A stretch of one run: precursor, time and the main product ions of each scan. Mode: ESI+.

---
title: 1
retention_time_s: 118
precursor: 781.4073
mass: [171.1074,181.0899,187.1079,199.1102,258.1452,355.1959,367.2053,554.2986,763.4193,781.4081]
intensity: [0.08,0.09,0.50,0.16,0.14,0.28,0.12,0.08,0.08,1.00]

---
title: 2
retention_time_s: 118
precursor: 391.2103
mass: [171.1093,187.1094,208.0991,227.1162,229.1200,277.9886,319.9766,340.1710,347.1830,359.0703]
intensity: [0.13,1.00,0.09,0.08,0.11,0.08,0.11,0.13,0.09,0.09]

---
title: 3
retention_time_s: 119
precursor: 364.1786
mass: [120.0810,136.0753,181.0981,186.9669,188.1815,210.9023,217.1198,254.1127,276.1485,356.9309]
intensity: [0.65,0.53,0.51,0.65,0.55,0.63,1.00,0.73,0.55,0.53]

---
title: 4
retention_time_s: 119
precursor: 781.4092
mass: [169.1002,181.0977,187.1069,199.1102,280.1668,355.1988,367.1962,553.3026,595.3032,781.4089]
intensity: [0.07,0.06,0.23,0.06,0.06,0.22,0.12,0.28,0.09,1.00]

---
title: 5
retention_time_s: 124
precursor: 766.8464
mass: [126.0541,138.0552,168.0687,186.0761,204.0882,366.1397,367.1365,385.2063,656.3533,693.8337]
intensity: [0.28,1.00,0.59,0.24,0.98,0.82,0.21,0.69,0.35,0.23]

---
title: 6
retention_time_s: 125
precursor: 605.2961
mass: [86.0957,138.0524,173.1343,174.1305,191.0490,201.1201,284.1601,338.9163,537.2114,605.2995]
intensity: [0.17,0.15,0.15,0.15,0.14,0.15,0.20,0.16,0.16,1.00]

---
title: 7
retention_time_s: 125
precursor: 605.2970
mass: [126.0563,184.0966,185.0101,201.1241,246.1037,284.1645,292.0960,372.9042,602.2944,605.2946]
intensity: [0.11,0.11,0.09,0.19,0.11,0.14,0.26,0.09,0.10,1.00]

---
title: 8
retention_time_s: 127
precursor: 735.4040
mass: [169.0989,229.0768,266.1508,274.1411,365.2181,371.1923,372.1869,510.8775,567.3184,735.4028]
intensity: [0.23,0.13,0.11,0.34,0.18,1.00,0.19,0.12,0.11,0.88]

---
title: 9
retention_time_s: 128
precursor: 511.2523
mass: [126.0557,143.1186,144.0662,171.1179,186.0774,204.0886,288.1592,337.1157,385.2068,386.2015]
intensity: [0.34,0.14,0.14,0.10,0.35,1.00,0.15,0.12,0.74,0.10]

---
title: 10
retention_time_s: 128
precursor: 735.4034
mass: [171.1110,195.1242,266.1499,274.1402,302.1675,365.2131,371.1933,372.1908,595.9467,735.4024]
intensity: [0.09,0.11,0.17,0.08,0.08,0.24,1.00,0.15,0.10,0.91]

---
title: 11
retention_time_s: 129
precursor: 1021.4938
mass: [171.1087,204.0814,288.1570,385.2048,386.2126,486.2556,487.2596,656.3575,657.3661,1021.4946]
intensity: [0.18,0.13,0.27,1.00,0.22,0.25,0.13,0.39,0.21,0.37]

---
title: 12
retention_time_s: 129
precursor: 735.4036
mass: [141.1018,169.0957,171.1132,266.1487,365.2191,371.1917,372.1952,373.2040,664.3570,735.3991]
intensity: [0.13,0.17,0.15,0.17,0.38,0.94,0.20,0.14,0.14,1.00]

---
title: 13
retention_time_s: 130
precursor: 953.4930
mass: [169.1004,186.0753,187.1101,199.1089,254.1517,355.2007,366.1444,553.3057,767.3943,953.4877]
intensity: [0.15,0.16,0.75,0.21,0.15,0.23,0.17,0.37,0.20,1.00]

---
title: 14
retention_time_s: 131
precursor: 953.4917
mass: [187.1080,199.1061,201.1237,254.1521,355.1993,367.1952,401.2034,553.2968,767.3907,953.4964]
intensity: [0.55,0.14,0.12,0.13,0.21,0.15,0.11,0.26,0.16,1.00]

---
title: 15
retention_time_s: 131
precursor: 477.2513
mass: [179.0095,181.0971,187.1079,199.1069,270.1369,344.7998,367.1974,401.1993,429.2416,468.2516]
intensity: [0.12,0.23,1.00,0.18,0.17,0.12,0.27,0.16,0.14,0.12]

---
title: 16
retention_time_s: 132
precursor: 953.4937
mass: [173.0921,187.1083,229.1179,254.1504,272.1602,355.1976,367.1969,553.2992,767.4035,953.4940]
intensity: [0.12,0.19,0.11,0.14,0.13,0.19,0.23,0.11,0.11,1.00]

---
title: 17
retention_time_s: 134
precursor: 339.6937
mass: [86.0993,109.9281,141.1055,197.1420,217.1178,232.1417,304.0625,337.1035,338.0512,338.1101]
intensity: [0.09,0.09,0.13,0.08,0.13,0.08,0.09,0.14,0.10,1.00]

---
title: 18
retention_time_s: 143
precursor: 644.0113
mass: [101.0715,141.1037,229.0744,329.1473,395.1183,557.2555,585.8923,622.0284,641.2513,644.0118]
intensity: [0.06,0.08,0.06,0.14,0.07,0.07,0.07,0.13,0.09,1.00]

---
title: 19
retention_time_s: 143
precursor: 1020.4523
mass: [213.1236,214.1266,270.1441,301.1251,402.1769,504.2113,671.3176,672.3260,874.3775,1020.4506]
intensity: [0.39,0.14,0.13,0.15,0.10,0.09,0.11,0.12,0.15,1.00]

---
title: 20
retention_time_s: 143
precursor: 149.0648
mass: [105.0308,106.0371,107.0869,122.0210,130.0071]
intensity: [1.00,0.49,0.42,0.59,0.42]

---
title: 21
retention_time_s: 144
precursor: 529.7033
mass: [348.1264,355.1390,368.9031,375.1374,408.1496,456.6761,457.1726,457.6910,500.0054,529.7037]
intensity: [0.14,0.12,0.15,0.14,0.28,0.95,0.34,0.13,0.13,1.00]

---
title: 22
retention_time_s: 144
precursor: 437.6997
mass: [126.0572,170.9744,191.1217,213.0995,214.1038,216.9018,321.0620,342.0748,344.7838,431.0327]
intensity: [1.00,0.21,0.24,0.23,0.21,0.24,0.21,0.20,0.27,0.20]

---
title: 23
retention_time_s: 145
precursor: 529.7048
mass: [75.0408,327.1257,355.0383,396.6660,408.1548,435.1635,456.6697,457.1747,474.4407,529.7071]
intensity: [0.13,0.15,0.11,0.19,0.29,0.11,0.74,0.42,0.12,1.00]

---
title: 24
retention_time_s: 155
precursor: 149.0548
mass: [105.0359,122.0187,131.9804,132.0050,146.0541]
intensity: [1.00,0.62,0.38,0.48,0.86]

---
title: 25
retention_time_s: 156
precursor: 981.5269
mass: [168.0631,171.1127,199.1086,215.1394,216.1412,367.2057,383.2321,581.3317,767.3929,981.5270]
intensity: [0.11,0.17,0.23,0.45,0.15,0.11,0.28,0.29,0.24,1.00]

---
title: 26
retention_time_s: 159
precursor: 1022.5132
mass: [260.0913,342.2030,343.2108,371.1331,535.7473,635.3773,636.3763,681.3279,971.2825,1022.5062]
intensity: [0.22,0.94,0.21,0.13,0.12,0.29,0.18,0.35,0.13,1.00]

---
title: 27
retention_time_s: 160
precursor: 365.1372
mass: [87.0996,110.0715,191.9945,262.0167,285.1611,289.0841,298.1276,311.1398,339.0225,365.1342]
intensity: [0.09,0.09,0.08,0.10,0.09,0.10,0.08,0.08,0.11,1.00]

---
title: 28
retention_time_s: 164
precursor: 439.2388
mass: [119.0468,147.0439,204.1016,274.1881,275.1757,292.2027,293.2056,323.0916,417.1024,422.1675]
intensity: [0.10,1.00,0.63,0.13,0.19,0.59,0.18,0.12,0.11,0.11]

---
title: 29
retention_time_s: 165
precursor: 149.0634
mass: [105.0336,115.9819,132.0086,149.0605]
intensity: [0.27,0.06,0.12,1.00]

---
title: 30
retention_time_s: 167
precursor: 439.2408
mass: [119.0500,147.0441,148.0491,204.1024,221.1295,274.1928,275.1801,292.2021,293.2053,439.2430]
intensity: [0.20,1.00,0.13,0.86,0.14,0.16,0.21,0.97,0.18,0.73]

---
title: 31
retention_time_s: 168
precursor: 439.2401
mass: [129.1390,147.0457,204.1012,221.1317,275.1762,276.1833,292.1650,292.2022,437.2225,439.2396]
intensity: [0.16,1.00,0.80,0.18,0.25,0.14,0.14,0.64,0.13,0.45]

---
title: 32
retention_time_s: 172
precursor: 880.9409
mass: [138.0540,168.0643,186.0830,204.0847,366.1407,512.2075,658.3318,658.3751,659.3815,880.9382]
intensity: [1.00,0.62,0.19,0.88,0.45,0.24,0.15,0.28,0.27,0.23]

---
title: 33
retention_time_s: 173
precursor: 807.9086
mass: [126.0554,138.0530,144.0670,168.0655,169.0683,186.0740,199.1044,204.0864,366.1384,658.3790]
intensity: [0.21,0.35,0.13,0.36,0.13,0.23,0.17,0.54,1.00,0.39]

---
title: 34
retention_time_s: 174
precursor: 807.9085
mass: [126.0568,138.0552,168.0648,181.0970,199.1088,204.0874,366.1405,367.1481,528.1910,658.3803]
intensity: [0.10,0.63,0.47,0.12,0.10,0.76,1.00,0.13,0.09,0.21]

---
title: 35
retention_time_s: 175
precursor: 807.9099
mass: [126.0567,138.0539,144.0663,168.0657,204.0866,366.1390,367.1416,644.0112,658.3778,727.3876]
intensity: [0.14,0.49,0.13,0.24,0.67,1.00,0.20,0.13,0.24,0.11]

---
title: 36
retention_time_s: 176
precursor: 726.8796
mass: [126.0564,168.0685,186.0770,204.0877,205.0871,366.1484,539.9432,563.1342,577.1599,658.3758]
intensity: [0.26,0.18,0.20,1.00,0.12,0.12,0.10,0.12,0.11,0.13]

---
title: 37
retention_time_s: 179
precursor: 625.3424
mass: [243.9403,245.9383,287.9476,331.9535,393.9742,475.9932,540.0067,558.0145,622.0293,623.0325]
intensity: [0.04,0.04,0.04,0.04,0.04,0.04,0.10,0.05,1.00,0.28]

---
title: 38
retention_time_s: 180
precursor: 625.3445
mass: [245.9361,247.9329,331.9537,393.9683,475.9914,477.9918,540.0046,558.0164,622.0281,623.0328]
intensity: [0.05,0.03,0.04,0.03,0.03,0.04,0.10,0.05,1.00,0.26]

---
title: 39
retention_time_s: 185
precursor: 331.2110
mass: [105.0262,149.0606,221.0328,255.1214,265.0851,287.1244,304.0306,323.1869,329.1764,331.2108]
intensity: [0.09,0.80,0.08,0.07,0.07,0.07,0.07,0.07,0.17,1.00]

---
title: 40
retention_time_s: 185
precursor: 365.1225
mass: [82.0278,93.0290,109.0631,149.0561,212.9583,233.9214,256.1588,308.9289,334.0444,346.6879]
intensity: [0.76,0.63,0.61,0.61,0.63,1.00,0.63,0.63,0.68,0.71]

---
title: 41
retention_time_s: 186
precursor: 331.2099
mass: [149.0604,166.0515,270.1025,290.1213,291.1630,294.2094,304.0577,329.1927,329.2239,331.2085]
intensity: [0.67,0.06,0.06,0.07,0.07,0.06,0.06,0.13,0.05,1.00]

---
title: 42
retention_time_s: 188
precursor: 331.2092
mass: [81.0496,85.0375,149.0600,150.0642,212.0592,249.0697,255.0586,281.0841,329.1944,331.2096]
intensity: [0.03,0.03,0.54,0.07,0.03,0.02,0.02,0.02,0.09,1.00]

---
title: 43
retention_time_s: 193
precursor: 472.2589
mass: [89.0600,133.0895,144.0809,177.1136,221.1433,254.1378,461.2765,469.2441,469.7514,472.2553]
intensity: [0.22,0.34,0.17,0.22,0.19,0.19,0.20,0.30,0.36,1.00]

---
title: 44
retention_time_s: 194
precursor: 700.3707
mass: [146.0278,183.1138,197.1452,266.1487,274.0898,369.1814,456.2061,588.3069,644.0015,700.3666]
intensity: [0.09,0.10,0.09,0.17,0.10,0.09,0.09,0.10,0.10,1.00]

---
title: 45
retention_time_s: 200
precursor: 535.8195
mass: [89.0595,133.0863,144.0804,166.0909,232.1261,254.1458,276.1524,525.3384,527.3042,535.8242]
intensity: [0.89,0.95,0.71,0.41,0.73,0.75,0.57,0.45,1.00,0.85]

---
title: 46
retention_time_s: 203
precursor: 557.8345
mass: [89.0585,133.0902,144.0821,146.0941,232.1283,254.1465,416.7081,546.8354,549.3194,549.8219]
intensity: [0.37,0.67,0.24,0.35,0.21,0.42,0.23,0.40,1.00,0.52]

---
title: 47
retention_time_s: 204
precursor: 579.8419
mass: [89.0598,133.0892,166.0895,177.1134,329.1232,444.4910,458.9411,571.3251,571.8216,579.8502]
intensity: [0.92,0.54,0.54,0.54,0.41,0.40,0.34,0.61,0.47,1.00]

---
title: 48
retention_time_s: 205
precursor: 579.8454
mass: [89.0615,133.0861,177.1147,221.1425,232.1238,254.1470,337.1028,571.3370,577.4082,579.8458]
intensity: [0.30,0.38,0.72,0.38,0.42,0.61,0.56,0.78,0.68,1.00]

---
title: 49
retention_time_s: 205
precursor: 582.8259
mass: [133.0806,219.1194,299.1543,371.2211,438.0607,440.8569,517.2122,579.8333,581.3057,582.8262]
intensity: [0.17,0.14,0.21,0.15,0.14,0.14,0.13,0.40,0.25,1.00]

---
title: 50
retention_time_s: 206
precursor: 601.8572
mass: [89.0590,149.0619,177.1053,177.1223,301.0532,427.0578,476.7635,593.3624,599.3803,601.8500]
intensity: [1.00,0.41,0.60,0.40,0.40,0.46,0.51,0.60,0.88,0.98]

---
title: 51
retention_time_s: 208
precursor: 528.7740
mass: [161.1302,175.1425,185.0556,399.1692,450.2281,457.2137,472.0095,504.2503,519.7584,528.7714]
intensity: [0.12,0.07,0.07,0.07,0.08,0.08,0.07,0.07,0.07,1.00]

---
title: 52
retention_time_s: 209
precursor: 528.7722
mass: [233.9973,234.9614,269.9192,306.6683,335.2384,376.6750,459.2336,512.1729,513.8003,528.7745]
intensity: [0.08,0.08,0.07,0.10,0.08,0.08,0.10,0.07,0.08,1.00]

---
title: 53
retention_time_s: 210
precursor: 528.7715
mass: [102.0687,157.1000,255.2126,331.0461,338.1078,401.9336,417.3477,432.9661,454.9471,528.7686]
intensity: [0.15,0.09,0.11,0.10,0.12,0.11,0.09,0.09,0.09,1.00]

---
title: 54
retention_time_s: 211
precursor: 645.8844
mass: [89.0603,166.0908,177.1113,295.6920,337.1072,635.4034,637.3557,643.4089,644.0101,645.8858]
intensity: [0.40,0.33,0.31,0.26,0.95,0.30,0.28,0.36,0.43,1.00]

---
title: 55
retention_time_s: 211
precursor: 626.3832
mass: [133.0866,177.1107,212.9177,243.9359,288.9306,476.9875,541.0115,622.0261,623.0311,624.0333]
intensity: [0.12,0.04,0.04,0.06,0.05,0.04,0.07,0.07,1.00,0.27]

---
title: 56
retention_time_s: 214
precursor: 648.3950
mass: [133.0873,207.0714,215.1037,329.9664,337.0685,337.1083,338.1058,433.3297,466.5201,520.6746]
intensity: [0.13,0.07,0.07,0.08,0.07,1.00,0.18,0.07,0.08,0.07]

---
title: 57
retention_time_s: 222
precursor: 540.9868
mass: [89.0603,115.0794,133.0886,177.1113,188.1020,232.1313,533.6490,535.3093,535.6412,536.3135]
intensity: [0.49,0.23,1.00,0.48,0.80,0.31,0.25,0.23,0.28,0.33]

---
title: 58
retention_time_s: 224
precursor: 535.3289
mass: [89.0598,102.0655,124.0807,133.0873,142.9464,146.0951,155.0967,177.1127,199.1273,221.1433]
intensity: [0.49,0.29,0.30,1.00,0.21,0.25,0.25,0.73,0.29,0.21]

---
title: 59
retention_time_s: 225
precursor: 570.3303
mass: [89.0608,133.0850,166.0901,188.1056,210.1077,221.1380,232.1304,254.1492,564.6638,564.9890]
intensity: [0.93,1.00,0.73,0.53,0.48,0.49,0.64,0.47,0.52,0.41]

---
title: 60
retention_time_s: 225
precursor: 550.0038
mass: [89.0599,124.0808,133.0861,146.0957,155.1004,166.0894,177.1107,199.1273,243.1513,547.2761]
intensity: [0.65,0.24,1.00,0.34,0.20,0.21,0.67,0.29,0.21,0.15]

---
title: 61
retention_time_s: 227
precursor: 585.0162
mass: [89.0612,133.0847,166.0893,177.1136,188.1001,199.1306,343.1653,344.1712,345.1701,464.2169]
intensity: [0.23,0.32,0.08,0.11,0.08,0.11,1.00,0.11,0.08,0.13]

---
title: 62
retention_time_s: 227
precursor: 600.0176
mass: [89.0610,133.0841,144.0864,166.0913,175.1027,177.1124,210.1211,276.1603,353.2028,600.0118]
intensity: [1.00,0.81,0.30,0.32,0.31,0.30,0.55,0.53,0.32,0.46]

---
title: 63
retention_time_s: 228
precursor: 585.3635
mass: [89.0612,133.0859,168.1091,177.1191,188.0988,210.1163,254.1494,337.1031,343.1670,344.1631]
intensity: [0.34,0.23,0.06,0.07,0.06,0.06,0.06,0.09,1.00,0.21]

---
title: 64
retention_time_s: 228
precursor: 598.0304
mass: [80.0539,89.0610,117.0942,133.0858,155.0995,177.1101,199.1270,221.1387,232.1324,363.9631]
intensity: [0.23,0.40,0.18,1.00,0.27,0.47,0.42,0.35,0.18,0.18]

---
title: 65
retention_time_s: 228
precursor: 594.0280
mass: [80.0562,89.0596,133.0853,146.0934,155.1011,177.1127,199.1244,221.1387,343.1654,467.2300]
intensity: [0.28,0.49,1.00,0.27,0.33,0.82,0.40,0.28,0.16,0.16]

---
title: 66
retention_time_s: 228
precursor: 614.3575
mass: [89.0594,124.0765,133.0862,177.1153,210.1165,221.1208,336.8639,608.6876,609.3488,614.3593]
intensity: [0.72,0.24,1.00,0.66,0.31,0.25,0.23,0.32,0.31,0.68]

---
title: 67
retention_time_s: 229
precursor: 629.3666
mass: [89.0609,133.0870,166.0882,177.1106,243.1573,276.1477,621.7207,623.3481,627.3870,629.3683]
intensity: [0.48,1.00,0.32,0.58,0.45,0.35,0.52,0.35,0.32,0.56]

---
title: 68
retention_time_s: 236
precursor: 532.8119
mass: [80.0534,89.0605,102.0666,124.0800,133.0845,146.0940,166.0902,177.1138,199.1247,221.1377]
intensity: [0.18,0.90,0.26,0.22,1.00,0.39,0.32,0.73,0.25,0.19]

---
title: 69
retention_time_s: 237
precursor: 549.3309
mass: [89.0594,124.0814,133.0851,144.0787,155.1007,166.0895,177.1118,188.1023,199.1270,221.1379]
intensity: [1.00,0.31,0.60,0.27,0.22,0.33,0.79,0.29,0.26,0.26]

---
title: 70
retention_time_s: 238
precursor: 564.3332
mass: [89.0595,117.0903,124.0801,133.0855,144.0768,155.0990,177.1154,188.1042,232.1267,243.1568]
intensity: [1.00,0.21,0.30,0.89,0.21,0.31,0.50,0.42,0.25,0.22]

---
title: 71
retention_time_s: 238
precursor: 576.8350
mass: [89.0580,133.0859,144.0781,177.1123,188.1027,210.1177,235.7982,254.1436,265.1461,572.5809]
intensity: [1.00,0.86,0.68,0.67,0.41,0.71,0.43,0.59,0.46,0.53]

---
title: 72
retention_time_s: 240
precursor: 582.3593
mass: [89.0610,102.0694,124.0826,133.0868,144.0767,146.0941,166.0911,177.1130,199.1249,221.1390]
intensity: [0.81,0.23,0.15,1.00,0.15,0.15,0.21,0.51,0.14,0.24]

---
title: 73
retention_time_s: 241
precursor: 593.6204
mass: [89.0612,102.0694,124.0809,133.0868,166.0928,177.1132,199.1293,221.1376,232.1308,265.1638]
intensity: [0.90,0.40,0.20,1.00,0.21,0.68,0.23,0.30,0.22,0.22]

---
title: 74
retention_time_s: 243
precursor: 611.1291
mass: [89.0606,102.0689,124.0828,133.0878,146.0955,155.1010,168.1093,177.1150,199.1292,221.1426]
intensity: [0.80,0.17,0.25,1.00,0.21,0.26,0.23,0.70,0.27,0.44]

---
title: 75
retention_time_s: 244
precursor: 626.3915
mass: [89.0615,102.0684,133.0870,155.1021,177.1145,188.1079,221.1435,265.1689,623.0408,624.0472]
intensity: [0.38,0.16,0.37,0.10,0.32,0.23,0.27,0.10,1.00,0.25]

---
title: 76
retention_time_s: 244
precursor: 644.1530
mass: [89.0615,102.0700,124.0835,133.0879,146.0969,155.1008,177.1158,199.1281,221.1437,243.1588]
intensity: [0.86,0.34,0.38,1.00,0.44,0.25,0.85,0.21,0.44,0.17]

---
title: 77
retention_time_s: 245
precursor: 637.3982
mass: [89.0622,102.0721,124.0829,133.0870,134.0918,155.0975,166.0957,177.1140,199.1293,461.3361]
intensity: [1.00,0.26,0.22,0.80,0.27,0.21,0.22,0.75,0.50,0.71]

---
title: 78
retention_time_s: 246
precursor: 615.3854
mass: [133.0890,147.1223,349.2965,385.3172,386.3197,403.3317,404.3348,561.3515,571.2741,579.3632]
intensity: [0.15,0.12,0.11,1.00,0.29,0.61,0.14,0.09,0.10,0.14]

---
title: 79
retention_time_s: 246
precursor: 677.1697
mass: [80.0565,87.0459,89.0618,102.0693,124.0823,133.0879,146.0953,177.1144,221.1431,243.1535]
intensity: [0.22,0.19,0.97,0.28,0.30,1.00,0.26,0.77,0.42,0.28]

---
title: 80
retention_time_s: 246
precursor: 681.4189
mass: [87.0461,89.0610,117.0916,124.0824,133.0879,155.1010,177.1160,199.1313,221.1429,232.1332]
intensity: [0.22,0.77,0.18,0.21,1.00,0.20,0.79,0.22,0.25,0.18]

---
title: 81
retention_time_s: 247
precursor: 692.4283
mass: [89.0619,124.0833,133.0886,144.0788,155.1007,177.1146,199.1281,221.1424,243.1539,265.1677]
intensity: [1.00,0.26,0.94,0.24,0.18,0.82,0.22,0.48,0.21,0.19]

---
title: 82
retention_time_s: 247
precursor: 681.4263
mass: [87.0465,89.0613,124.0837,133.0890,177.1139,188.1055,199.1287,221.1418,232.1279,243.1568]
intensity: [0.34,0.72,0.39,1.00,0.47,0.25,0.24,0.38,0.23,0.27]

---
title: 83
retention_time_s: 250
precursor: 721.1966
mass: [87.0475,89.0608,102.0701,124.0827,133.0878,146.0960,155.1032,177.1139,199.1282,221.1400]
intensity: [0.18,1.00,0.17,0.37,0.84,0.15,0.16,0.75,0.15,0.51]

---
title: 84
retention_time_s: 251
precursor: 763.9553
mass: [89.0605,102.0682,124.0814,133.0860,166.0897,177.1139,199.1259,221.1386,243.1567,763.9487]
intensity: [0.92,0.18,0.24,1.00,0.18,0.86,0.31,0.43,0.19,0.20]

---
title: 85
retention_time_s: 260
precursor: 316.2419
mass: [85.0270,112.0766,121.0986,144.0897,149.0576,150.0608,155.1407,257.1703,307.0327,316.2435]
intensity: [0.41,0.03,0.03,0.02,0.91,0.07,0.06,0.10,0.03,1.00]

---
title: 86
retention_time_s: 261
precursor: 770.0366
mass: [87.0414,89.0566,102.0649,124.0769,133.0815,146.0883,168.1005,177.1064,199.1201,221.1312]
intensity: [0.20,0.91,0.31,0.40,1.00,0.29,0.22,0.71,0.25,0.38]

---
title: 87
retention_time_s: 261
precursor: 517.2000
mass: [80.0515,89.0573,124.0771,133.0811,142.9342,144.0729,146.0881,166.0818,177.1058,517.1938]
intensity: [0.28,1.00,0.36,0.96,0.49,0.45,0.38,0.28,0.66,0.33]

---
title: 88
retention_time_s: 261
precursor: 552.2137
mass: [80.0527,89.0574,102.0652,124.0779,133.0825,146.0905,155.0949,177.1085,221.1330,529.2034]
intensity: [0.29,0.80,0.43,0.43,1.00,0.33,0.21,0.53,0.24,0.26]

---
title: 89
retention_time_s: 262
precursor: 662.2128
mass: [89.0574,102.0653,124.0783,133.0826,146.0907,155.0958,168.1027,177.1078,199.1202,221.1325]
intensity: [0.78,0.28,0.38,1.00,0.30,0.19,0.19,0.66,0.20,0.29]

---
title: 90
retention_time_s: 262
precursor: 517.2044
mass: [80.0524,87.0416,89.0576,102.0653,124.0788,133.0831,142.9352,146.0910,177.1072,221.1332]
intensity: [0.22,0.20,1.00,0.39,0.42,0.93,0.25,0.29,0.41,0.21]

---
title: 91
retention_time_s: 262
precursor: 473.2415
mass: [89.0564,102.0648,135.1154,166.0867,175.0811,201.1591,275.1922,357.2690,358.2759,375.2763]
intensity: [0.15,0.07,0.11,0.08,0.10,0.12,0.10,1.00,0.43,0.11]

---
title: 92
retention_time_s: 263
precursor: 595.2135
mass: [80.0536,89.0587,102.0668,124.0791,133.0844,146.0922,155.0976,177.1102,199.1232,221.1358]
intensity: [0.19,0.83,0.27,0.40,1.00,0.28,0.20,0.55,0.17,0.23]

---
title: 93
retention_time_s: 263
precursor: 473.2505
mass: [124.0785,133.0833,175.1423,201.1566,243.1746,275.1930,339.2720,357.2737,358.2744,376.2884]
intensity: [0.11,0.13,0.07,0.07,0.08,0.08,0.05,1.00,0.16,0.05]

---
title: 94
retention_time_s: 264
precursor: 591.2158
mass: [80.0538,89.0587,102.0659,124.0792,133.0840,146.0922,155.0971,168.1052,177.1105,221.1360]
intensity: [0.28,1.00,0.41,0.46,0.90,0.47,0.26,0.28,0.60,0.34]

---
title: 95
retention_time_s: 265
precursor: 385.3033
mass: [81.0699,95.0835,111.0394,119.0833,173.1436,349.2763,367.2957,368.2934,383.2668,385.3045]
intensity: [0.10,0.12,0.08,0.09,0.08,0.08,0.09,0.13,0.10,1.00]

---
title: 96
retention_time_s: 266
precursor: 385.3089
mass: [85.0279,129.0953,144.1010,145.0983,147.1160,157.0976,187.1471,239.1789,367.2919,385.3049]
intensity: [0.11,0.12,0.11,0.11,0.12,0.14,0.13,0.11,0.17,1.00]

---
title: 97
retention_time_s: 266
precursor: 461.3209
mass: [102.0611,111.0721,133.0889,168.1070,243.2195,310.0211,383.2151,458.2835,458.3150,461.3187]
intensity: [0.07,0.05,0.07,0.06,0.08,0.05,0.06,0.06,0.10,1.00]

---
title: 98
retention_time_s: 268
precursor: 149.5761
mass: [88.0183,105.0198,105.0339,116.9539,122.0203,128.0221,134.0149,138.0055,139.0367,148.0548]
intensity: [0.58,0.30,0.46,0.44,0.28,1.00,0.30,0.77,0.46,0.51]

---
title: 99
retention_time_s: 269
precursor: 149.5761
mass: [95.0505,105.0344,106.0372,119.0206,144.9603]
intensity: [0.51,1.00,0.26,0.32,0.32]

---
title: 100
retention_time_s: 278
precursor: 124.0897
mass: [83.0549,84.9618,107.0561,124.0858]
intensity: [0.06,0.08,0.07,1.00]

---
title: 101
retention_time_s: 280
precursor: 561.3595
mass: [91.0768,97.0750,133.0855,155.1020,219.1332,245.1892,383.9533,501.3081,510.7054,561.3593]
intensity: [0.10,0.10,0.38,0.25,0.12,0.10,0.12,0.11,0.11,1.00]

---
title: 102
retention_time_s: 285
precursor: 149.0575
mass: [78.0430,105.9644,121.0328,126.0279,149.0601]
intensity: [0.05,0.04,0.06,0.08,1.00]

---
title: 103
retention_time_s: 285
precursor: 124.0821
mass: [84.9601]
intensity: [1.00]

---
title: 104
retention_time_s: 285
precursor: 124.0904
mass: [98.0265,105.0376,108.0416,124.0871]
intensity: [0.05,0.03,0.04,1.00]

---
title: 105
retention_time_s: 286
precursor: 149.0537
mass: [77.0369,80.9950,105.0306,105.0674,106.0379,130.0238,131.0545]
intensity: [0.46,0.67,1.00,0.48,0.54,0.71,0.58]

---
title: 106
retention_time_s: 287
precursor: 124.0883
mass: [123.0662,123.0917,123.1155,124.0075,124.0393,124.0879]
intensity: [0.05,0.09,0.04,0.05,0.13,1.00]

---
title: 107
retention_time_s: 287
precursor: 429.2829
mass: [196.1376,254.9909,264.8734,284.0494,362.2677,388.0470,398.0422,407.0343,427.1345,429.2826]
intensity: [0.07,0.11,0.07,0.08,0.09,0.07,0.07,0.13,0.09,1.00]

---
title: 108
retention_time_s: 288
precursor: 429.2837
mass: [119.0845,135.0049,146.9750,178.9919,276.1361,337.2524,350.1186,411.3137,413.3081,429.2827]
intensity: [0.10,0.09,0.08,0.08,0.11,0.09,0.17,0.09,0.19,1.00]

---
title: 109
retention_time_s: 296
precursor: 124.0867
mass: [123.0499,123.0894,124.0417,124.0874]
intensity: [0.05,0.03,0.11,1.00]

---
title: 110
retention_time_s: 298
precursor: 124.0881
mass: [84.0455,124.0884]
intensity: [0.06,1.00]

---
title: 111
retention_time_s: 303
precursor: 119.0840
mass: [93.0686,119.0871]
intensity: [0.22,1.00]

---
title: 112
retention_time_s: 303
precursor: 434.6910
mass: [119.0853,120.0878,133.0626,135.0814,136.0841,233.0759,281.1371,300.1111,415.2090,416.2152]
intensity: [1.00,0.07,0.05,0.51,0.06,0.04,0.11,0.05,0.25,0.11]

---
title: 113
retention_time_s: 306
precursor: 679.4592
mass: [124.0813,155.0883,277.8180,338.1312,366.1454,397.2573,445.2815,608.8294,622.0357,679.4630]
intensity: [0.02,0.02,0.02,0.02,0.03,0.02,0.02,0.02,0.02,1.00]

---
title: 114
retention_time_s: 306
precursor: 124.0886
mass: [83.0610,124.0875]
intensity: [0.05,1.00]

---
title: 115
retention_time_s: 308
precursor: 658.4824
mass: [117.0913,118.0964,133.0893,175.1334,233.1718,287.1781,349.2616,373.1764,595.0374,656.2150]
intensity: [1.00,0.12,0.13,0.62,0.55,0.10,0.14,0.18,0.10,0.11]

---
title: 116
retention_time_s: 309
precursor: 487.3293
mass: [132.0819,207.1133,239.1785,287.0925,368.1028,424.1635,429.2095,431.2721,443.2786,487.3250]
intensity: [0.11,0.09,0.09,0.09,0.11,0.11,0.09,0.10,0.08,1.00]

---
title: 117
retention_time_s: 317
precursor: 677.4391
mass: [177.1167,188.1011,399.7387,471.5125,514.9995,586.3166,610.7339,617.0488,674.9098,677.4413]
intensity: [0.07,0.09,0.07,0.07,0.07,0.07,0.07,0.08,0.07,1.00]

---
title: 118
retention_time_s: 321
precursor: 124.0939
mass: [83.0641,106.0697,113.9615]
intensity: [0.91,0.74,1.00]

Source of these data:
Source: Homo sapiens
Instrument: impact
Run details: method: C18 reverse phase, ESI positive, Maxis Impact HD; clinical group: healthy; extract: ethanol-water (9:1); time: day 2; material: feces
Data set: Malawi Legume Study
Tags: Stool, metabolomics
